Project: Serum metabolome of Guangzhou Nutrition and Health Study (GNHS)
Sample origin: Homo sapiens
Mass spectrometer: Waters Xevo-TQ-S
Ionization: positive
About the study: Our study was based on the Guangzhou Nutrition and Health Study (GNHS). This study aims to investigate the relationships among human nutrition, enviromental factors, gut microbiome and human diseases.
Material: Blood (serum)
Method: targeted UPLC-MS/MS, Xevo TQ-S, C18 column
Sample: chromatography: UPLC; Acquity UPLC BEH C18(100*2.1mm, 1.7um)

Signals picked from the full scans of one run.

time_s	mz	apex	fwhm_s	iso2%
619	451.300	5.4e3	2	-
620	538.080	2.3e4	3	-
623	263.100	6.2e3	3	-
624	538.080	2.5e4	2	-
625	479.300	1.8e6	3	-
629	507.200	4.9e3	3	-
629	263.100	1.8e3	2	-
630	401.100	2.6e5	3	-
630	538.080	2.7e4	2	-
633	387.100	5.9e5	3	-
633	413.100	4.5e3	2	-
637	451.300	4.6e3	2	-
637	538.080	3.1e4	2	-
638	387.100	6.7e4	2	-
638	401.100	2.9e4	3	-
640	257.100	1.5e5	2	-
641	507.200	6.8e4	2	-
645	538.080	2.2e4	3	-
648	538.080	1.5e4	3	-
650	507.200	5.8e4	1	-
651	435.100	9.4e3	3	-
651	451.300	3.9e4	3	-
652	401.100	6.4e6	3	-
652	538.080	1.7e4	2	-
654	257.100	3.3e4	4	-
655	538.200	3.7e3	3	-
655	401.100	3.3e6	2	-
655	559.200	2.0e3	1	-
656	387.100	3.2e3	2	-
658	507.200	7.5e5	3	-
658	479.300	5.7e3	3	-
659	559.200	6.4e3	1	-
663	257.100	3.8e3	1	-
663	583.200	1.8e4	1	-
663	561.200	1.7e4	2	-
665	535.200	1.6e4	2	-
667	451.300	2.2e4	3	-
668	583.200	1.9e5	2	-
670	559.200	2.9e6	2	-
670	257.100	7.8e3	2	-
